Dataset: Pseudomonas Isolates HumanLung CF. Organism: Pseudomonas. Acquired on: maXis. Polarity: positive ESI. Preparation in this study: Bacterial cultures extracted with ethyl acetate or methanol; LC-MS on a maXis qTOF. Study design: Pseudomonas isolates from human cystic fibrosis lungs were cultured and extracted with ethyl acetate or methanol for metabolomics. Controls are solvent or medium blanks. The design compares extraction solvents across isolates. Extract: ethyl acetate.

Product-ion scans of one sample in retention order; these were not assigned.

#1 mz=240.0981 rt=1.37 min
195.0902 : 100% | 159.9673 : 51% |
180.0645 : 46% | 110.9774 : 36% |
160.9628 : 34% | 136.0342 : 32% |
221.1579 : 31% | 109.1051 : 29% |
180.9967 : 29% | 232.2287 : 29% |
191.0112 : 28% | 226.0728 : 27% |
160.0252 : 26% | 168.9838 : 25% |
155.9738 : 25% | 181.0864 : 25% |
171.0800 : 24% | 177.1230 : 24% |
196.0596 : 24% | 211.0765 : 24% |
230.9389 : 24% | 133.0870 : 22% |
193.0707 : 22% | 196.0901 : 22% |
195.9120 : 21% | 186.9346 : 15%

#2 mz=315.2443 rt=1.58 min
124.9612 : 100% | 170.0951 : 91% |
296.9424 : 83% | 273.0894 : 67% |
256.9070 : 65% | 230.9933 : 59% |
238.1018 : 58% | 202.9556 : 55% |
264.8636 : 55% | 268.8906 : 55% |
295.9318 : 55% | 140.9131 : 52% |
269.9323 : 52% | 313.2058 : 35%

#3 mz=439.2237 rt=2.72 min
289.0137 : 100% | 265.0819 : 84% |
349.9766 : 83% | 334.9875 : 76% |
334.0161 : 67% | 335.0100 : 65% |
321.0013 : 64% | 359.2547 : 61% |
181.0826 : 51% | 226.9535 : 50% |
333.9897 : 49% | 175.1377 : 48% |
324.9035 : 47% | 247.0980 : 46% |
283.1463 : 46% | 313.2119 : 46% |
395.9785 : 46% | 263.9930 : 45% |
365.8311 : 45% | 371.8684 : 45% |
263.0732 : 44% | 181.0585 : 43% |
282.8585 : 43% | 190.0502 : 42% |
311.1378 : 42% | 392.9342 : 42% |
171.0376 : 42% | 184.0154 : 42% |
331.1699 : 42% | 119.0524 : 41% |
271.1895 : 41% | 340.0962 : 41% |
223.0797 : 40% | 267.1680 : 40% |
377.9768 : 40% | 195.9596 : 39%

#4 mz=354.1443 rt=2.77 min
237.0651 : 100% | 238.0721 : 19% |
325.1547 : 7% | 234.1859 : 7% |
278.2830 : 6% | 301.2165 : 6% |
255.9900 : 6% | 343.0528 : 6% |
249.1697 : 5% | 330.0956 : 5% |
194.0455 : 5% | 213.0558 : 5% |
218.1742 : 5% | 227.9678 : 5% |
255.0740 : 5% | 298.8386 : 5% |
299.1344 : 5% | 331.8909 : 5% |
219.0155 : 5% | 222.0383 : 5% |
135.1194 : 4% | 171.0466 : 4% |
223.9156 : 4% | 289.1201 : 4% |
311.0783 : 4% | 339.2237 : 4% |
234.9721 : 4% | 298.1374 : 4% |
225.0692 : 4% | 339.8066 : 4% |
345.1971 : 4% | 295.0816 : 4% |
338.2629 : 4%

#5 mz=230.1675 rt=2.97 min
159.0697 : 100% | 185.0805 : 24% |
184.0791 : 23% | 228.1374 : 21% |
130.0408 : 17% | 190.9951 : 16% |
190.0943 : 16% | 118.0884 : 15% |
142.0164 : 15% | 166.0640 : 15% |
193.1597 : 15% | 197.0280 : 15% |
131.0638 : 15% | 180.0855 : 14% |
199.1045 : 14% | 122.1661 : 14% |
228.0100 : 14% | 95.9314 : 13% |
204.0148 : 13% | 101.0749 : 12% |
130.0658 : 12% | 210.0493 : 12% |
135.1217 : 12% | 156.0662 : 12% |
158.9351 : 12% | 185.1102 : 12% |
93.0498 : 11% | 209.0326 : 11% |
96.9533 : 11% | 186.9528 : 11% |
211.1787 : 11% | 173.0482 : 10% |
100.0713 : 10% | 122.8884 : 10% |
160.0719 : 10% | 172.0758 : 10%

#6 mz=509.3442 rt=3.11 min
266.1501 : 100% | 267.1518 : 19% |
264.1373 : 15% | 266.0019 : 8% |
265.1773 : 7% | 342.1726 : 7% |
507.1213 : 7% | 506.4047 : 7% |
325.0794 : 7% | 454.9766 : 7% |
507.4126 : 7% | 99.1023 : 7% |
507.3185 : 7% | 283.2268 : 6% |
321.0313 : 6% | 169.0385 : 6% |
250.1753 : 6% | 262.1158 : 6% |
363.2060 : 6% | 506.3272 : 6% |
480.6561 : 6% | 136.0646 : 6% |
244.1732 : 6% | 282.1254 : 6% |
341.1649 : 6% | 487.3004 : 6% |
268.1543 : 5% | 320.9676 : 5% |
398.9797 : 5% | 150.0335 : 5% |
181.0540 : 5% | 248.9688 : 5% |
199.0634 : 5% | 217.0794 : 5% |
251.9821 : 5% | 253.0951 : 5%

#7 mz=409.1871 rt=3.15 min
361.1879 : 100% | 281.0513 : 86% |
218.0890 : 68% | 302.1738 : 68% |
355.8878 : 68% | 393.2501 : 66% |
355.2201 : 63% | 258.0442 : 62% |
179.0404 : 61% | 280.0016 : 60% |
407.1790 : 60% | 367.0349 : 59% |
168.0132 : 57% | 197.7827 : 57% |
282.6981 : 57% | 201.0771 : 56% |
266.0896 : 56% | 245.9393 : 54% |
327.2318 : 54% | 157.9934 : 53% |
363.2016 : 53% | 306.8539 : 52% |
406.2896 : 52% | 181.0266 : 51% |
191.1464 : 51% | 261.9871 : 51% |
356.1544 : 51% | 365.1658 : 51% |
211.1059 : 49% | 282.2768 : 49% |
407.1363 : 49% | 219.0846 : 48% |
332.9140 : 48% | 345.1898 : 48% |
384.1967 : 48% | 343.1769 : 47%

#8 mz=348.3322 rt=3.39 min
256.2631 : 100% | 300.2874 : 39% |
257.2652 : 23% | 330.2980 : 20% |
132.1008 : 18% | 224.2432 : 17% |
162.1143 : 17% | 133.1079 : 13% |
281.1447 : 13% | 135.1150 : 11% |
174.2069 : 11% | 186.2081 : 11% |
243.2538 : 11% | 166.1081 : 11% |
312.9832 : 10% | 338.6962 : 10% |
235.2375 : 10% | 258.3031 : 10% |
346.2033 : 10% | 126.8681 : 10% |
191.1573 : 10% | 240.2748 : 10% |
268.2574 : 10% | 315.9150 : 10% |
161.1348 : 9% | 134.0208 : 9% |
148.1387 : 9% | 307.2617 : 9% |
169.1006 : 8% | 226.2589 : 8% |
287.1782 : 8% | 302.2929 : 8%

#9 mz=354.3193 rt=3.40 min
322.0553 : 100% | 317.3559 : 92% |
174.0678 : 90% | 334.1020 : 88% |
173.0403 : 86% | 216.0927 : 85% |
189.9900 : 83% | 297.1797 : 83% |
299.1241 : 83% | 197.0279 : 81% |
295.2792 : 76% | 314.0506 : 76% |
123.1157 : 75% | 265.2140 : 75% |
274.1728 : 75% | 237.0658 : 73% |
260.2958 : 73% | 270.9800 : 73% |
341.2385 : 71% | 336.2803 : 69% |
140.9182 : 68% | 167.1117 : 66% |
311.1485 : 64% | 352.2846 : 64% |
118.0559 : 63% | 140.0668 : 63% |
260.1963 : 61% | 220.1328 : 59% |
285.0647 : 59%

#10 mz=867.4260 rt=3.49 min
453.1661 : 100% | 454.1714 : 34% |
455.1680 : 16% | 437.1938 : 6% |
456.1681 : 3% | 304.0162 : 2% |
408.2124 : 2% | 416.1982 : 2% |
409.9266 : 2% | 689.2983 : 2% |
282.2999 : 2% | 438.2007 : 2% |
89.0686 : 2% | 638.8467 : 2% |
157.1366 : 2%

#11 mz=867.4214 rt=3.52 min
453.1675 : 100% | 454.1722 : 23% |
455.1652 : 12% | 287.3130 : 3% |
437.1940 : 2% | 452.0388 : 2% |
388.9377 : 2% | 445.5033 : 2% |
355.8727 : 2% | 340.2469 : 2% |
448.9577 : 2% | 864.1165 : 2% |
188.9384 : 2% | 545.0788 : 2% |
556.1245 : 2% | 676.6848 : 2% |
394.8614 : 2% | 453.7849 : 2% |
420.1777 : 2% | 452.8953 : 2% |
701.1389 : 2% | 451.4738 : 2% |
452.2897 : 2% | 453.2426 : 2% |
456.1711 : 2%

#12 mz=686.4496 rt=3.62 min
272.2005 : 100% | 270.1843 : 73% |
437.1918 : 35% | 271.1896 : 29% |
273.2023 : 20% | 274.2051 : 9% |
438.1940 : 7% | 270.2337 : 7% |
272.2552 : 6% | 436.9110 : 5% |
199.0016 : 4% | 275.1850 : 4% |
168.0388 : 4% | 360.8404 : 4% |
105.0701 : 4% | 197.0446 : 4% |
159.0680 : 4% | 63.9447 : 3% |
73.9839 : 3% | 199.8895 : 3% |
547.4595 : 3% | 439.2030 : 3% |
520.8785 : 3% | 274.9178 : 3% |
448.7805 : 3% | 477.1772 : 3% |
620.5297 : 3% | 515.9454 : 3% |
626.2523 : 3% | 677.9739 : 3% |
274.1745 : 3% | 596.0061 : 3% |
307.1844 : 3%

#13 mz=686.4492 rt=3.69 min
272.2001 : 100% | 270.1870 : 57% |
273.2031 : 24% | 271.1882 : 21% |
437.1906 : 6% | 274.1796 : 6% |
272.2833 : 5% | 269.9624 : 4% |
274.0378 : 4% | 439.1890 : 4% |
498.0492 : 4% | 630.1722 : 4% |
523.2836 : 4% | 135.0038 : 4% |
554.0105 : 4% | 311.9633 : 4% |
91.9171 : 4% | 270.2791 : 4% |
431.2283 : 4% | 683.4350 : 4% |
363.6731 : 4% | 288.1940 : 4% |
275.1884 : 4% | 121.1522 : 4% |
260.8804 : 4% | 155.9543 : 4% |
169.8803 : 4% | 547.9533 : 4% |
183.0694 : 3% | 265.9630 : 3% |
272.1472 : 3% | 272.2619 : 3% |
511.8908 : 3% | 218.7977 : 3% |
268.8521 : 3% | 270.0899 : 3%

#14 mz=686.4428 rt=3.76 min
272.2000 : 100% | 270.1861 : 41% |
273.2039 : 23% | 437.1945 : 10% |
274.2122 : 10% | 272.2956 : 8% |
271.1871 : 8% | 274.1782 : 5% |
243.0491 : 4% | 272.0704 : 3% |
216.8215 : 3% | 226.9596 : 3% |
172.0733 : 3% | 198.0934 : 3% |
203.0667 : 3% | 193.1541 : 2% |
269.2143 : 2% | 239.9757 : 2% |
119.0525 : 2% | 256.7131 : 2% |
467.8058 : 2% | 563.0051 : 2% |
155.9493 : 2% | 346.0849 : 2% |
438.1989 : 2% | 209.2196 : 2% |
269.9068 : 2% | 550.1350 : 2% |
258.1496 : 2% | 293.9235 : 2% |
597.0851 : 2% | 271.3404 : 2% |
573.8439 : 2% | 641.9335 : 2% |
321.0742 : 2% | 418.1980 : 2%

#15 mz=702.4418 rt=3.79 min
437.1932 : 100% | 288.1966 : 30% |
289.2020 : 16% | 438.1915 : 10% |
552.5128 : 7% | 497.2324 : 7% |
224.1866 : 6% | 286.1891 : 6% |
521.9371 : 6% | 288.0892 : 6% |
430.4476 : 6% | 286.1541 : 6% |
287.9575 : 6% | 263.9841 : 6% |
340.1771 : 6% | 582.6420 : 6% |
206.1801 : 5% | 345.2378 : 5% |
379.2094 : 5% | 477.3511 : 5% |
177.0863 : 5% | 168.0647 : 5% |
312.8917 : 5% | 293.2119 : 5% |
135.0014 : 5% | 287.1815 : 5% |
445.1967 : 5% | 158.9676 : 5% |
338.2386 : 5% | 290.2001 : 5% |
538.2211 : 5% | 207.1956 : 5% |
227.1245 : 5% | 445.1296 : 4% |
573.8629 : 4%

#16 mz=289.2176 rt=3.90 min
159.0695 : 100% | 287.1875 : 88% |
175.0626 : 81% | 188.0682 : 72% |
273.2218 : 71% | 186.0859 : 65% |
176.0682 : 62% | 162.0523 : 61% |
252.7754 : 47% | 284.0343 : 46% |
245.0880 : 44% | 194.8361 : 43% |
160.0727 : 42% | 178.0221 : 42% |
224.2610 : 40% | 156.1034 : 40% |
202.0896 : 40% | 112.0047 : 39% |
112.9797 : 39% | 211.9826 : 39% |
161.8959 : 38% | 160.1438 : 37% |
266.9990 : 37% | 274.2155 : 36% |
106.0841 : 36% | 225.2603 : 35% |
248.2221 : 35% | 272.3014 : 35% |
187.1105 : 34% | 183.0801 : 33% |
282.7916 : 33% | 286.8578 : 33% |
148.0721 : 33% | 177.8496 : 33% |
185.0533 : 33% | 231.1208 : 33%

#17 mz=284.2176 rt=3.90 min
266.2680 : 100% | 175.0632 : 88% |
186.0581 : 85% | 238.1821 : 77% |
49.9846 : 70% | 146.0624 : 62% |
173.0822 : 59% | 198.0961 : 55% |
172.0789 : 53% | 175.9839 : 53% |
137.1133 : 52% | 162.0554 : 52% |
172.2090 : 52% | 199.0128 : 52% |
240.2284 : 52% | 215.0526 : 51% |
216.1072 : 51% | 186.9119 : 50% |
268.2814 : 49% | 174.0540 : 48% |
241.2162 : 48% | 170.0929 : 47% |
199.0634 : 44% | 152.8246 : 43% |
236.0743 : 43% | 113.0537 : 40% |
202.1207 : 40% | 246.7385 : 40% |
248.1939 : 40% | 265.2528 : 40%

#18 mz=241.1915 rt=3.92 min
127.1147 : 100% | 219.0891 : 88% |
172.9723 : 86% | 195.0945 : 86% |
201.0727 : 86% | 157.9783 : 74% |
184.0721 : 72%

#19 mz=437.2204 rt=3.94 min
303.1179 : 100% | 144.0197 : 50% |
231.0575 : 45% | 119.0873 : 41% |
290.9772 : 40% | 265.1299 : 37% |
353.0001 : 36% | 435.2285 : 34% |
389.7703 : 33% | 199.9713 : 32% |
259.0905 : 32% | 239.9667 : 31% |
403.8232 : 31% | 415.2699 : 31% |
435.1855 : 31% | 310.1669 : 30% |
316.9098 : 30% | 417.1817 : 30% |
218.9185 : 29% | 370.2018 : 29%

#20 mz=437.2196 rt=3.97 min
343.0088 : 100% | 377.1398 : 81% |
409.2226 : 81% | 223.9098 : 76% |
153.1299 : 73% | 302.8799 : 73% |
390.9023 : 73% | 408.1929 : 73% |
320.1196 : 71% | 136.9993 : 68% |
298.9454 : 66% | 270.0051 : 64% |
411.2697 : 64% | 260.1612 : 59%

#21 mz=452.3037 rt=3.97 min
311.2594 : 100% | 312.2586 : 29% |
338.3033 : 9% | 216.0606 : 9% |
280.2599 : 7% | 240.9971 : 7% |
251.2659 : 6% | 232.1900 : 6% |
179.1843 : 6% | 310.1809 : 6% |
85.9790 : 6% | 184.7748 : 5% |
342.3459 : 5% | 163.1465 : 5% |
290.9127 : 5% | 380.8776 : 5% |
140.0696 : 4% | 254.0077 : 4% |
350.8800 : 4% | 271.0789 : 4% |
191.1822 : 4% | 255.1727 : 4% |
302.9630 : 4% | 313.2635 : 4% |
283.9004 : 4% | 322.1662 : 4% |
411.9923 : 4%

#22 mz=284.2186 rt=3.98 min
175.0607 : 100% | 186.0525 : 42% |
189.0753 : 40% | 230.1149 : 31% |
244.1485 : 30% | 184.0750 : 28% |
185.0835 : 28% | 202.9477 : 28% |
260.1063 : 28% | 191.2455 : 27% |
249.1887 : 27% | 174.0522 : 26% |
201.8721 : 26% | 162.1341 : 25% |
159.0693 : 25% | 192.2152 : 25% |
268.2591 : 25% | 152.1589 : 24% |
172.0734 : 24% | 224.1123 : 24% |
139.1126 : 24% | 262.9251 : 24% |
245.9674 : 23% | 146.0564 : 23% |
170.0982 : 23% | 176.0712 : 23% |
206.9266 : 23% | 186.0981 : 22% |
190.0340 : 22% | 226.1213 : 22% |
245.2845 : 22% | 212.9108 : 21% |
236.9374 : 21%

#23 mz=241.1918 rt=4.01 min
204.0233 : 100% | 237.2896 : 97% |
68.9390 : 85% | 135.9394 : 82% |
239.1580 : 82% | 109.1033 : 78% |
201.9823 : 78% | 199.8897 : 77% |
146.9642 : 72% | 156.9473 : 69% |
70.8769 : 68% | 131.0091 : 66% |
156.8900 : 66% | 167.1040 : 66% |
207.1327 : 65% | 155.9742 : 62% |
54.9127 : 60% | 224.1778 : 58% |
221.1910 : 57%

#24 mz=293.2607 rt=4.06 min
160.1337 : 100% | 161.1385 : 43% |
273.2193 : 35% | 140.1052 : 31% |
142.1221 : 29% | 291.2219 : 26% |
291.1955 : 23% | 236.0894 : 18% |
206.2143 : 18% | 144.1102 : 17% |
158.9681 : 16% | 193.1207 : 16% |
162.1338 : 15% | 116.1204 : 15% |
169.9294 : 15% | 215.0146 : 15% |
196.0720 : 14% | 291.1193 : 14% |
99.0686 : 14% | 178.0858 : 14% |
210.9439 : 14% | 274.2159 : 13% |
289.2180 : 13% | 178.0247 : 13% |
221.7651 : 13% | 211.9883 : 13% |
73.9376 : 12% | 117.1281 : 12% |
278.8772 : 12% | 102.0895 : 12% |
290.8546 : 12% | 276.0338 : 11% |
291.2958 : 11% | 201.1290 : 11% |
245.0941 : 11%

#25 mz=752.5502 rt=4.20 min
437.1934 : 100% | 338.3049 : 65% |
438.1960 : 36% | 439.2054 : 13% |
340.3111 : 12% | 164.9198 : 9% |
340.3421 : 8% | 183.1150 : 8% |
355.7599 : 8% | 94.1160 : 7% |
314.8443 : 7% | 425.2169 : 7% |
343.9413 : 7% | 425.9886 : 7% |
646.5235 : 7% | 135.0060 : 7% |
435.1754 : 7% | 279.1697 : 7% |
464.9010 : 7% | 526.1179 : 7% |
640.0845 : 7% | 698.8065 : 7% |
271.9830 : 6% | 285.9722 : 6% |
339.3054 : 6% | 436.9774 : 6% |
438.7667 : 6% | 577.5049 : 6% |
679.2538 : 6% | 691.9964 : 6% |
749.0817 : 6% | 231.1419 : 6% |
289.2451 : 6% | 316.9518 : 6% |
294.9509 : 6%

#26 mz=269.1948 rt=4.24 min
66.0346 : 100% | 159.0780 : 98% |
184.0694 : 96% | 211.9826 : 93% |
168.0801 : 88% | 157.0992 : 86% |
208.0757 : 82% | 110.9837 : 79% |
150.9879 : 79% | 178.0566 : 79% |
227.0824 : 77% | 203.9890 : 75% |
254.2868 : 75% | 95.9937 : 67% |
158.9626 : 67% | 109.1178 : 65% |
145.1056 : 65% | 185.0803 : 65% |
267.1322 : 65% | 197.0166 : 61%

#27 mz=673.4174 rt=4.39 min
381.2614 : 100% | 315.1042 : 66% |
527.3203 : 42% | 503.2442 : 28% |
211.1311 : 27% | 382.2611 : 27% |
316.1129 : 22% | 333.1175 : 22% |
671.3696 : 20% | 357.1854 : 15% |
341.2642 : 14% | 529.3267 : 12% |
671.8645 : 12% | 281.0546 : 11% |
528.3151 : 10% | 583.5117 : 10% |
504.2571 : 9% | 576.0336 : 9% |
652.4716 : 9% | 654.2418 : 9% |
360.2865 : 9% | 203.8329 : 8% |
257.1022 : 8% | 334.1129 : 8% |
555.2473 : 8% | 295.1219 : 8% |
351.2674 : 8% | 260.9478 : 8% |
455.1676 : 8% | 596.2346 : 8% |
129.0534 : 8% | 211.1781 : 8% |
644.7039 : 8% | 392.0869 : 8% |
171.1360 : 7% | 398.3521 : 7%

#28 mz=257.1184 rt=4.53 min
175.0639 : 100% | 188.0723 : 56% |
255.1756 : 45% | 146.0621 : 39% |
189.0772 : 36% | 174.0546 : 35% |
250.9314 : 35% | 255.1406 : 34% |
176.0736 : 31% | 198.1072 : 31% |
215.1518 : 30% | 239.1487 : 28% |
230.1478 : 27% | 240.1187 : 27% |
186.0587 : 27% | 169.0254 : 25% |
200.1061 : 25% | 147.0708 : 22%

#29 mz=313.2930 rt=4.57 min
296.2934 : 100% | 296.3289 : 53% |
175.0677 : 41% | 184.0795 : 41% |
230.8879 : 39% | 173.0769 : 31% |
213.1109 : 31% | 263.1055 : 31% |
270.9209 : 30% | 297.2893 : 29% |
160.0732 : 29% | 160.1261 : 29% |
311.2677 : 29% | 223.8946 : 28% |
146.0225 : 26% | 200.1005 : 26% |
272.0223 : 25% | 310.2226 : 25% |
198.0876 : 25% | 159.0629 : 23% |
176.0631 : 23% | 243.0769 : 23% |
273.8828 : 23% | 152.8221 : 22% |
203.8214 : 22% | 228.1420 : 22% |
158.0258 : 21% | 158.2084 : 21% |
188.0724 : 21% | 211.0595 : 21% |
274.1364 : 21% | 275.1189 : 21% |
210.0841 : 20% | 251.1559 : 18%

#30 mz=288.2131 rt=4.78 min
286.1812 : 100% | 186.0539 : 31% |
175.0614 : 21% | 188.0719 : 14% |
187.0563 : 9% | 98.0909 : 8% |
230.8822 : 8% | 227.9710 : 8% |
187.9662 : 8% | 273.2238 : 7% |
129.1620 : 7% | 189.0452 : 7% |
202.0806 : 7% | 208.2510 : 7% |
140.1046 : 7% | 199.0917 : 7% |
201.0856 : 6% | 146.0733 : 6% |
218.9744 : 6% | 270.2863 : 6% |
286.1173 : 6% | 91.8656 : 6% |
156.0613 : 6% | 261.2181 : 6%

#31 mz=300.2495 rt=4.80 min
298.2156 : 100% | 159.0669 : 33% |
185.0822 : 31% | 184.0748 : 24% |
186.0941 : 21% | 218.9125 : 15% |
257.2480 : 11% | 121.1040 : 11% |
130.0612 : 11% | 146.0587 : 11% |
162.0479 : 10% | 239.2397 : 10% |
109.0992 : 10% | 91.9800 : 9% |
143.1423 : 9% | 198.0850 : 9% |
174.8352 : 9% | 187.0995 : 9% |
254.2847 : 9% | 287.9272 : 9% |
289.7904 : 9% | 172.0747 : 8% |
223.9752 : 8% | 278.7347 : 8% |
75.9286 : 8% | 264.9193 : 8% |
273.7250 : 8% | 298.0172 : 8%

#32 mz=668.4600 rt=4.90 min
315.1063 : 100% | 359.2779 : 85% |
381.2598 : 80% | 171.1363 : 60% |
275.1251 : 55% | 503.2465 : 46% |
189.1479 : 40% | 360.2789 : 36% |
239.0919 : 35% | 341.2697 : 35% |
202.0896 : 33% | 211.1323 : 33% |
102.0794 : 29% | 169.0436 : 26% |
293.1304 : 26% | 147.0703 : 25% |
310.1560 : 24% | 357.1829 : 24% |
187.0616 : 24% | 192.8776 : 24% |
213.9046 : 24% | 135.0800 : 23% |
348.8291 : 23% | 143.8334 : 23% |
352.8987 : 23% | 52.0192 : 22% |
258.0984 : 22% | 153.0558 : 21% |
153.1273 : 21% | 154.1284 : 21% |
348.9072 : 21% | 363.3087 : 21% |
148.0345 : 21% | 333.1098 : 21% |
373.1471 : 21% | 537.2351 : 21%

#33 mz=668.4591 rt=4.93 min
381.2598 : 100% | 359.2788 : 86% |
293.1253 : 48% | 171.1359 : 44% |
315.1028 : 42% | 360.2786 : 39% |
211.1295 : 38% | 357.1822 : 34% |
341.2627 : 30% | 153.1263 : 29% |
351.1631 : 20% | 357.2779 : 19% |
297.1043 : 18% | 176.0131 : 18% |
349.0821 : 18% | 359.2211 : 18% |
527.3204 : 18% | 205.0419 : 17% |
245.0477 : 16% | 189.1444 : 15% |
275.1159 : 15% | 129.0522 : 14% |
127.0385 : 14% | 270.9768 : 13% |
276.1134 : 13% | 503.2455 : 13% |
531.0447 : 13% | 164.0858 : 13% |
211.0655 : 13% | 363.2972 : 13% |
88.8604 : 13% | 189.0068 : 13% |
205.0904 : 13% | 311.1451 : 13% |
339.1982 : 13% | 645.1993 : 13%

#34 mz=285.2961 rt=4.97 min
186.0532 : 100% | 175.0641 : 88% |
146.0604 : 52% | 188.0753 : 52% |
108.8852 : 33% | 116.8979 : 31% |
274.7298 : 28% | 267.1648 : 26% |
283.2268 : 26% | 208.7910 : 25% |
215.2015 : 24% | 198.0933 : 23% |
215.1023 : 23% | 259.2120 : 23% |
272.2949 : 23% | 192.9633 : 23% |
190.0805 : 22% | 142.0873 : 22% |
244.2603 : 22% | 243.2321 : 21% |
265.2496 : 21% | 222.0113 : 21% |
246.8855 : 21% | 48.9018 : 20% |
174.0520 : 20% | 231.0573 : 20% |
189.0724 : 20% | 283.0460 : 20% |
202.0783 : 19% | 270.2697 : 19%

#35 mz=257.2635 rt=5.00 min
175.0630 : 100% | 147.0669 : 39% |
188.0707 : 38% | 186.9881 : 37% |
137.1740 : 25% | 186.0621 : 24% |
202.1916 : 24% | 173.1556 : 23% |
125.1150 : 22% | 158.0609 : 22% |
221.7713 : 22% | 177.0573 : 22% |
168.9170 : 21% | 210.9123 : 21% |
194.9529 : 19% | 102.0031 : 19% |
139.9892 : 19% | 172.0760 : 19% |
219.2305 : 18% | 103.0758 : 18% |
146.0611 : 18% | 176.0632 : 17% |
226.1422 : 17% | 93.9752 : 17% |
112.0638 : 16% | 202.9958 : 16% |
240.1364 : 15%

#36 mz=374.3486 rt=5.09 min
372.3444 : 100% | 315.1608 : 33% |
270.2776 : 27% | 288.2869 : 23% |
169.9764 : 22% | 135.1172 : 21% |
269.1460 : 20% | 200.0614 : 20% |
272.1541 : 18% | 245.1226 : 17% |
209.8073 : 17% | 354.1775 : 17% |
260.1132 : 17% | 370.8261 : 16% |
345.0497 : 16% | 312.2012 : 16% |
368.9702 : 15% | 151.1006 : 14% |
271.2817 : 14% | 314.7989 : 14% |
346.1778 : 14% | 356.3161 : 14% |
285.0790 : 13% | 301.0718 : 13% |
317.2358 : 13% | 372.4015 : 13% |
304.2597 : 13% | 314.2167 : 13% |
125.8372 : 13% | 134.9947 : 13% |
103.0912 : 12% | 209.0874 : 12%

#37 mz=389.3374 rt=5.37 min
149.0227 : 100% | 227.0946 : 88% |
71.9986 : 57% | 361.7710 : 55% |
260.1050 : 50% | 345.1782 : 49% |
367.1912 : 49% | 387.2988 : 48% |
185.0155 : 47% | 260.1290 : 46% |
345.6743 : 46% | 139.1383 : 45% |
193.0878 : 45% | 256.8439 : 45% |
263.1216 : 45% | 272.1488 : 44% |
269.1067 : 43% | 346.1849 : 43% |
166.9806 : 41% | 332.1412 : 41% |
354.1784 : 39% | 373.1666 : 38% |
125.9979 : 37% | 358.0493 : 37% |
387.0802 : 37% | 115.0724 : 36% |
209.0830 : 36% | 316.0248 : 36% |
221.0164 : 35% | 236.9404 : 35% |
307.8794 : 35% | 342.2169 : 35% |
356.1394 : 35% | 233.0213 : 34% |
135.1171 : 33% | 376.9272 : 33%

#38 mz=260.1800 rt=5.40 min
175.0621 : 100% | 188.0715 : 33% |
176.0656 : 26% | 160.8471 : 14% |
104.1260 : 13% | 111.9017 : 13% |
130.0703 : 12% | 67.0930 : 12% |
137.0342 : 11% | 174.0574 : 11% |
162.0631 : 11% | 258.1849 : 11% |
246.0516 : 11% | 146.0563 : 10% |
157.0246 : 10% | 123.0451 : 10% |
131.0661 : 9% | 214.0852 : 9% |
119.0851 : 9% | 258.1520 : 9% |
170.8802 : 9% | 177.8524 : 9% |
147.0679 : 8% | 137.0901 : 8% |
167.0475 : 8% | 189.0753 : 8% |
203.1318 : 8% | 234.1434 : 8%

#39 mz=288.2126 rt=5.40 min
286.1812 : 100% | 286.2763 : 56% |
175.0643 : 34% | 244.2605 : 25% |
189.0770 : 15% | 200.1091 : 14% |
201.0853 : 14% | 140.1069 : 13% |
188.0723 : 13% | 270.2732 : 13% |
214.0937 : 12% | 158.1235 : 12% |
271.2127 : 11% | 146.1164 : 11% |
212.9456 : 11% | 253.1902 : 11% |
181.8466 : 11% | 197.7771 : 11% |
133.9978 : 10% | 146.0621 : 10% |
281.9226 : 10% | 174.0551 : 10% |
273.2061 : 10% | 219.1746 : 9% |
94.9789 : 9% | 177.0732 : 9% |
214.9157 : 9% | 285.9019 : 9% |
147.0675 : 9% | 230.1088 : 9% |
259.9205 : 9% | 260.1162 : 9% |
191.8402 : 9% | 176.0654 : 8%

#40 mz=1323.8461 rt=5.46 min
673.3749 : 100% | 674.3801 : 36% |
675.3907 : 15% | 673.2832 : 9% |
669.4492 : 8% | 668.4259 : 8% |
221.7445 : 7% | 673.4657 : 6% |
1235.3433 : 6% | 193.0849 : 6% |
676.3848 : 6% | 383.0002 : 6% |
476.5515 : 5% | 954.4337 : 5% |
386.3013 : 5% | 359.2722 : 5% |
651.3994 : 5% | 705.3119 : 5% |
673.2264 : 5% | 1061.1769 : 5% |
350.2389 : 5% | 506.3419 : 4% |
171.1480 : 4% | 381.2600 : 4% |
465.2014 : 4% | 661.9122 : 4% |
678.2121 : 4% | 257.1212 : 4% |
689.3142 : 4% | 882.9624 : 4% |
385.3087 : 4% | 717.3413 : 4% |
806.3151 : 4% | 288.9204 : 4% |
112.0490 : 4% | 343.2812 : 4%
